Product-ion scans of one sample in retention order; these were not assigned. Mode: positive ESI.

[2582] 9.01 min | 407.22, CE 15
93.07(86)|97.06(68)|121.00(44)|136.81(44)|137.12(77)|138.09(69)|139.07(73)|149.06(51)|154.12(86)|171.15(57)|178.12(111)|179.13(95)|196.13(219)|203.05(100)|206.12(157)|208.12(69)|218.09(135)|224.13(133)|225.13(231)|229.79(44)|258.89(51)|304.40(46)|309.16(113)|316.91(46)|320.16(66)|334.94(168)|362.15(109)|362.17(501)|363.09(44)|363.16(84)|364.16(133)|378.30(53)|389.22(44)|398.97(62)|407.19(55)|407.22(999)

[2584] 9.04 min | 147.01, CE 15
59.79(862)|95.98(999)|134.06(534)

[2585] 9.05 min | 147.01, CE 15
94.40(999)

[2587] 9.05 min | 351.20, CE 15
50.66(104)|62.88(156)|69.36(99)|86.09(104)|90.61(133)|94.04(125)|95.79(108)|102.82(190)|112.08(281)|115.07(108)|135.08(138)|140.07(109)|140.11(260)|161.02(255)|168.10(753)|169.11(221)|186.12(208)|186.36(138)|187.11(147)|187.54(372)|199.46(130)|207.08(229)|217.24(112)|229.93(116)|234.49(121)|237.37(182)|244.43(359)|247.79(125)|282.48(104)|287.06(121)|288.07(156)|302.68(125)|306.14(999)|315.58(134)|325.22(134)|351.20(613)

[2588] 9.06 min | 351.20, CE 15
67.99(39)|80.98(183)|84.08(60)|97.43(107)|101.06(50)|112.08(180)|112.94(89)|134.73(63)|140.07(154)|140.11(68)|161.03(52)|168.10(151)|168.12(86)|168.44(57)|185.17(60)|191.33(39)|192.33(63)|201.83(39)|206.97(44)|214.52(52)|231.07(60)|238.48(37)|247.15(39)|259.27(50)|278.18(42)|306.14(999)|307.14(212)|308.15(44)|309.07(44)|312.87(44)|316.92(73)|327.79(65)|335.15(60)|351.20(408)

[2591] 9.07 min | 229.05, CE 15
50.69(265)|58.15(999)|60.63(265)|61.86(136)|62.46(227)|72.20(144)|75.19(182)|80.84(182)|82.02(227)|84.13(144)|87.41(212)|103.80(181)|115.01(114)|117.42(371)|120.47(363)|125.62(121)|127.86(258)|158.09(227)|164.13(136)|177.65(218)|191.95(189)|193.03(121)|193.98(439)|197.71(242)|222.87(174)

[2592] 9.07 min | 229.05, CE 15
63.23(999)|116.91(706)|140.19(512)|175.08(632)|189.40(463)|211.00(365)

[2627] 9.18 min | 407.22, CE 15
57.26(79)|84.49(81)|85.90(84)|93.07(108)|97.55(141)|101.42(106)|105.24(168)|113.08(122)|121.07(89)|133.99(114)|136.11(108)|144.22(89)|165.18(84)|175.04(138)|190.99(133)|196.13(195)|197.10(106)|200.40(84)|224.00(84)|224.13(531)|229.58(154)|269.18(117)|296.71(79)|297.27(84)|312.98(92)|331.77(122)|334.63(92)|362.16(646)|363.17(89)|365.58(87)|385.95(144)|390.07(122)|396.20(81)|403.27(87)|407.22(999)|407.36(146)

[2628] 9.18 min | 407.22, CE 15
55.02(85)|94.07(69)|95.09(135)|97.07(157)|112.08(85)|118.03(85)|120.08(87)|121.35(91)|124.41(122)|152.07(113)|163.06(72)|169.09(173)|174.06(101)|178.12(91)|196.13(77)|196.14(71)|201.80(163)|206.12(289)|212.45(72)|224.13(428)|227.75(82)|244.06(110)|249.85(148)|269.18(94)|271.64(72)|320.15(72)|331.66(69)|348.76(82)|349.05(104)|350.50(72)|360.28(75)|362.16(515)|362.27(85)|363.17(305)|364.17(91)|407.22(999)

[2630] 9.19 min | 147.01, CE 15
54.01(329)|55.56(592)|55.61(263)|63.49(210)|64.94(197)|68.23(276)|79.63(223)|80.88(210)|88.78(368)|94.12(276)|104.41(237)|108.47(526)|113.59(302)|117.97(223)|126.27(592)|130.28(368)|133.17(194)|138.08(394)|142.30(223)|142.46(592)|143.01(999)

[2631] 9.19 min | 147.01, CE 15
94.58(792)|97.67(876)|100.79(625)|113.70(999)

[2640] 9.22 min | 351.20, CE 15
54.13(141)|60.95(109)|64.73(96)|73.28(127)|94.23(120)|111.03(240)|121.03(134)|126.41(96)|140.07(268)|140.11(120)|141.08(151)|151.49(106)|164.88(237)|168.10(999)|169.11(96)|170.11(141)|172.03(113)|174.88(124)|179.97(113)|205.27(134)|223.00(141)|231.07(150)|245.03(161)|248.13(106)|254.96(117)|262.46(134)|274.67(110)|306.14(885)|307.14(260)|307.14(128)|314.15(161)|318.42(100)|322.52(127)|322.91(127)|351.19(165)|351.20(514)

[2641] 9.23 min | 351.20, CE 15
55.05(46)|63.24(42)|79.99(40)|86.10(115)|112.07(39)|112.08(38)|122.25(37)|125.11(106)|140.11(57)|143.45(77)|147.11(42)|155.63(37)|168.10(311)|168.24(33)|169.11(33)|186.11(66)|188.03(71)|188.04(47)|204.30(33)|248.99(53)|257.08(55)|271.09(86)|288.71(99)|288.77(35)|306.14(999)|306.74(35)|307.14(196)|307.17(53)|308.13(37)|308.14(81)|313.12(46)|323.16(42)|341.52(46)|343.58(37)|344.77(77)|351.20(701)

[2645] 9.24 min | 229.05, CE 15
50.99(749)|52.56(548)|52.91(288)|57.38(557)|67.32(941)|67.63(442)|67.88(673)|69.26(461)|76.23(749)|82.60(999)|94.09(516)|99.96(308)|105.10(303)|125.91(615)|133.03(461)|133.17(384)|136.36(461)|141.63(461)|149.98(787)|158.16(308)|161.98(577)|162.76(461)|163.04(653)|164.90(365)|171.00(596)|175.32(538)|180.78(381)|186.42(922)|195.73(883)|199.23(442)|200.66(500)|206.15(960)|215.40(480)|218.25(403)|218.88(327)|219.05(883)

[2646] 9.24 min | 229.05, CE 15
85.41(387)|89.17(775)|89.28(428)|91.06(306)|95.13(999)|98.98(326)|120.04(306)|137.64(571)|146.87(449)|173.91(489)|183.08(469)|185.07(550)|213.97(306)

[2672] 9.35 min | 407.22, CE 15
83.14(124)|88.83(100)|97.45(293)|110.06(101)|118.35(187)|121.07(160)|124.83(104)|132.45(145)|135.77(260)|136.12(166)|139.08(113)|141.09(130)|144.98(124)|149.06(115)|167.07(246)|178.12(104)|196.13(110)|207.11(113)|212.89(124)|220.61(124)|224.13(379)|226.66(124)|230.29(118)|239.05(139)|255.44(115)|281.92(118)|301.40(113)|360.97(115)|362.16(999)|362.38(133)|363.17(203)|363.17(280)|363.39(204)|365.77(184)|407.21(142)|407.22(431)

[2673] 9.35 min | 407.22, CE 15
78.94(109)|78.99(87)|95.09(138)|103.12(127)|121.06(72)|138.79(156)|139.07(120)|140.08(152)|164.31(163)|170.96(87)|182.26(112)|184.02(72)|206.12(174)|218.55(101)|219.02(76)|224.13(608)|224.16(83)|225.14(268)|236.31(156)|236.50(76)|238.16(72)|241.16(83)|242.15(83)|258.06(112)|269.19(98)|273.21(83)|324.02(304)|344.15(80)|347.60(98)|362.17(999)|363.17(271)|364.17(173)|371.16(83)|376.29(91)|407.22(947)|407.23(327)

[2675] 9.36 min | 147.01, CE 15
51.42(500)|60.53(310)|60.58(517)|60.73(344)|62.88(534)|66.65(335)|69.04(413)|80.94(585)|83.09(276)|88.24(551)|92.11(947)|101.23(327)|102.04(327)|109.35(307)|109.36(482)|121.65(758)|123.27(999)|124.83(344)|125.08(293)|125.30(396)|128.22(379)|132.16(258)|136.00(792)|138.75(740)|141.29(379)

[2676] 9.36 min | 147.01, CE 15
72.29(999)|93.33(714)|107.14(666)|138.45(703)

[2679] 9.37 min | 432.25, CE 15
66.85(91)|82.77(122)|96.77(115)|97.00(103)|98.52(129)|107.14(155)|115.79(84)|119.70(146)|120.08(96)|124.67(88)|129.20(162)|132.01(93)|136.11(84)|139.96(86)|145.20(105)|164.11(86)|165.58(100)|178.24(210)|206.15(107)|219.10(196)|222.15(146)|229.13(86)|294.17(86)|294.91(86)|329.14(143)|336.48(110)|387.19(149)|387.20(367)|388.18(268)|389.18(552)|390.16(131)|400.67(86)|402.87(110)|409.14(124)|432.25(999)|432.62(86)

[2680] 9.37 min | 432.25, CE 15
81.07(91)|95.09(102)|103.12(268)|105.07(105)|112.08(170)|122.14(114)|137.10(154)|138.10(284)|191.18(142)|217.45(146)|221.16(232)|221.17(180)|222.15(205)|249.16(351)|262.08(122)|284.38(142)|294.17(347)|294.17(106)|337.17(99)|344.74(122)|353.58(201)|361.68(91)|371.16(99)|372.11(110)|373.17(100)|375.10(150)|375.42(106)|387.19(443)|387.21(268)|388.18(276)|389.17(116)|389.18(625)|390.18(422)|393.65(118)|418.63(99)|432.25(999)

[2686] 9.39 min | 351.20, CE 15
55.01(128)|56.04(123)|63.17(223)|85.24(146)|86.07(228)|103.06(173)|112.08(577)|113.08(128)|117.28(282)|118.04(132)|123.16(155)|125.26(141)|139.51(182)|140.07(173)|141.72(123)|156.67(128)|167.92(164)|168.10(274)|168.10(999)|169.10(275)|173.28(163)|178.37(150)|182.01(160)|189.33(160)|191.16(150)|200.98(155)|204.36(337)|213.16(178)|244.39(136)|257.80(205)|267.80(219)|306.13(961)|306.14(356)|307.14(314)|332.46(150)|351.20(693)

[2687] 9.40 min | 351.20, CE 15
59.05(80)|66.86(132)|69.03(148)|78.97(58)|100.28(80)|101.06(89)|112.08(369)|112.31(71)|117.04(49)|121.58(181)|140.07(65)|168.10(587)|179.04(61)|187.11(49)|188.04(49)|193.07(197)|204.00(71)|210.94(68)|232.71(77)|246.82(80)|260.34(65)|275.67(58)|285.30(74)|293.67(123)|296.00(52)|305.17(101)|306.14(999)|307.13(83)|307.14(183)|307.19(95)|307.71(65)|308.14(64)|309.14(71)|313.12(175)|325.90(71)|351.20(741)

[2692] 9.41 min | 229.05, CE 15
68.17(331)|69.68(370)|73.38(286)|78.64(292)|83.85(234)|85.30(221)|89.63(266)|90.05(108)|90.23(200)|90.90(110)|92.90(97)|93.07(104)|98.84(214)|107.29(383)|117.01(117)|117.13(91)|117.25(195)|130.13(149)|139.02(97)|148.03(91)|148.25(324)|153.55(253)|157.00(370)|162.93(123)|163.01(136)|164.15(208)|164.59(441)|164.95(175)|176.05(117)|179.79(240)|192.98(104)|194.12(246)|199.02(260)|199.48(350)|203.31(999)|217.10(234)

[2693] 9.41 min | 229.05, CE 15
108.82(402)|151.47(999)|160.72(425)|166.09(218)|192.98(172)|209.11(540)

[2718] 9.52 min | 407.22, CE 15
55.17(138)|59.42(146)|59.89(154)|62.39(149)|86.60(132)|97.07(102)|121.07(367)|122.06(102)|124.11(88)|126.09(113)|140.20(119)|154.13(110)|167.07(157)|191.07(88)|196.13(113)|211.44(88)|224.13(623)|242.14(140)|269.18(102)|276.54(116)|286.81(154)|292.04(130)|312.66(116)|315.32(124)|336.20(110)|344.15(199)|346.51(152)|346.55(88)|362.15(218)|362.16(999)|363.16(123)|363.17(92)|364.17(110)|375.76(102)|399.56(138)|407.22(824)

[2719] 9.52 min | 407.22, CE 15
83.90(64)|86.10(84)|97.06(185)|109.83(120)|118.08(59)|139.08(213)|147.35(81)|171.01(73)|178.12(98)|181.09(81)|183.72(78)|196.13(90)|206.12(126)|224.13(999)|225.13(67)|254.78(67)|269.19(67)|269.32(62)|287.19(67)|288.98(64)|295.64(90)|329.27(92)|344.16(266)|349.19(59)|353.22(112)|362.15(170)|362.16(631)|362.17(107)|363.17(171)|363.18(219)|364.17(84)|364.19(62)|365.22(59)|406.84(92)|407.18(98)|407.22(985)

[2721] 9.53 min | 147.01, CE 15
50.81(570)|52.28(479)|53.80(658)|54.45(684)|58.78(890)|63.62(981)|65.78(593)|66.21(502)|74.39(449)|79.53(502)|86.91(707)|91.88(320)|93.05(388)|100.04(456)|102.07(999)|102.11(702)|104.25(821)|104.63(502)|108.58(525)|114.90(361)|116.05(342)|116.32(730)|129.67(547)|135.43(525)|143.97(475)

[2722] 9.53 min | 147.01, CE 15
125.39(999)|130.46(685)

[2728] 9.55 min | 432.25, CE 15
51.59(68)|54.97(100)|72.93(69)|78.98(84)|86.10(96)|100.63(139)|103.12(57)|108.42(62)|123.05(87)|133.88(59)|136.08(59)|136.12(107)|137.91(62)|160.08(55)|165.09(247)|173.11(62)|197.23(57)|222.15(260)|222.20(69)|252.16(57)|304.13(76)|333.84(155)|343.96(66)|347.35(89)|360.27(80)|363.70(62)|373.18(103)|382.70(59)|387.20(661)|388.18(610)|388.20(109)|389.17(238)|389.19(82)|390.19(67)|390.73(59)|432.25(999)

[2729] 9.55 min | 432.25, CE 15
86.10(73)|87.73(108)|103.12(331)|106.06(73)|110.06(73)|113.08(96)|120.01(139)|123.04(98)|139.13(93)|139.16(98)|165.09(65)|166.09(315)|174.39(73)|183.83(70)|193.13(83)|243.64(91)|249.16(331)|250.14(93)|253.15(204)|259.37(86)|288.98(139)|303.51(83)|308.38(65)|313.78(70)|321.31(121)|323.07(88)|332.12(91)|335.00(106)|354.93(108)|365.28(70)|373.18(186)|387.20(999)|388.17(187)|388.18(269)|432.24(130)|432.25(619)

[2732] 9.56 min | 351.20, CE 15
50.12(64)|53.95(130)|56.72(62)|67.84(100)|74.93(140)|78.98(96)|85.02(104)|97.69(70)|112.08(225)|127.25(117)|143.52(81)|168.10(417)|177.62(72)|178.97(70)|187.11(81)|188.04(68)|194.89(100)|205.38(66)|232.84(92)|250.79(79)|284.91(92)|291.58(75)|292.51(102)|305.77(79)|306.13(366)|306.14(999)|307.14(272)|308.71(72)|313.12(72)|324.64(117)|325.47(66)|325.53(62)|328.35(62)|332.04(89)|351.19(100)|351.20(294)

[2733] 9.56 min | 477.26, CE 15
56.00(100)|69.82(100)|99.86(113)|105.07(77)|120.08(97)|135.12(141)|136.66(97)|148.01(86)|152.11(94)|158.46(75)|163.11(127)|165.33(144)|184.66(116)|191.07(91)|219.10(86)|222.11(100)|248.16(138)|250.74(77)|266.17(177)|288.09(77)|293.19(80)|294.17(328)|294.18(115)|296.17(80)|310.35(80)|350.55(108)|376.84(89)|414.19(133)|418.20(234)|432.21(790)|433.20(197)|433.21(409)|434.34(136)|437.40(86)|449.16(108)|477.27(999)

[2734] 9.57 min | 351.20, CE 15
61.03(330)|73.22(77)|99.85(109)|112.07(246)|113.07(93)|129.93(181)|138.10(125)|138.12(116)|139.80(113)|140.07(133)|140.11(250)|141.64(85)|161.03(258)|168.10(111)|168.10(823)|169.08(165)|169.11(109)|169.13(129)|194.92(85)|205.10(137)|213.16(214)|219.55(68)|225.22(121)|231.70(109)|232.06(85)|234.49(72)|264.10(89)|306.13(130)|306.14(628)|307.14(72)|307.15(101)|307.16(141)|324.60(214)|330.59(68)|342.43(81)|351.20(999)

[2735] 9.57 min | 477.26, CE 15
118.07(102)|121.06(149)|122.06(124)|125.08(132)|140.07(119)|146.10(128)|163.11(242)|163.12(99)|181.10(132)|206.15(107)|219.54(132)|223.09(222)|237.11(192)|262.14(102)|276.16(281)|280.15(158)|280.37(196)|286.85(124)|294.17(644)|295.17(141)|330.07(98)|338.89(111)|339.24(136)|372.47(102)|386.21(115)|387.20(98)|414.20(307)|418.19(175)|421.46(141)|431.19(141)|431.47(158)|432.21(538)|433.21(132)|433.30(115)|472.99(141)|477.26(999)

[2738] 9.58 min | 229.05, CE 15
52.51(522)|64.96(680)|66.89(386)|70.22(675)|71.89(613)|73.30(584)|78.92(836)|80.95(726)|84.76(746)|84.81(999)|89.08(409)|89.12(840)|93.96(567)|95.33(562)|107.90(409)|109.61(545)|120.30(772)|144.28(545)|144.59(545)|159.58(703)|167.26(522)|171.83(931)|173.51(636)|173.93(772)|174.87(386)|175.12(477)|177.09(431)|187.23(454)|193.02(726)|194.11(772)|196.65(931)|202.42(749)|204.94(386)|206.00(908)|221.31(931)|222.20(680)

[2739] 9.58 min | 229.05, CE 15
83.16(138)|96.48(168)|125.43(999)|128.17(122)|163.31(114)|185.30(284)|190.85(154)|206.57(268)|229.05(122)

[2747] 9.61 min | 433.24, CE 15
55.46(126)|94.07(96)|101.79(96)|103.12(264)|104.74(96)|121.10(174)|137.44(121)|151.82(90)|160.51(171)|166.45(90)|172.47(93)|184.15(202)|185.10(140)|190.07(90)|197.03(160)|205.29(183)|222.15(422)|223.54(129)|249.16(166)|266.18(110)|283.93(126)|284.48(171)|314.79(110)|337.58(115)|361.97(155)|375.27(149)|387.19(351)|388.18(843)|389.17(206)|389.18(182)|389.20(93)|390.18(165)|395.10(112)|425.07(132)|425.44(101)|433.24(999)

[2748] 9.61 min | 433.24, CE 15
65.46(134)|78.98(193)|82.86(341)|112.11(208)|148.11(183)|165.09(435)|165.11(134)|187.21(223)|194.15(134)|221.16(213)|222.15(529)|245.57(148)|249.16(163)|268.16(148)|325.76(134)|363.32(277)|364.07(203)|368.13(203)|373.18(153)|381.10(203)|384.19(336)|387.20(999)|388.18(994)|388.20(321)|389.17(290)|389.19(143)|390.18(148)|390.19(223)|412.30(193)|413.99(297)|424.44(153)|433.22(138)|433.24(696)|433.25(963)|433.26(437)|433.48(139)

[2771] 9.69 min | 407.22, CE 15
69.49(97)|75.77(91)|84.08(103)|89.60(145)|117.05(154)|132.09(320)|139.08(236)|140.84(106)|148.88(115)|149.06(157)|159.44(97)|161.10(91)|168.85(124)|170.50(100)|172.12(103)|173.77(94)|178.13(124)|196.13(202)|212.01(100)|224.13(655)|225.13(157)|253.68(118)|270.08(100)|283.25(118)|294.81(94)|312.75(94)|313.82(121)|319.56(100)|336.06(178)|337.96(115)|339.71(91)|362.16(824)|376.39(154)|398.18(175)|407.21(327)|407.22(999)

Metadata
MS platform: Waters SYNAPT G2-S
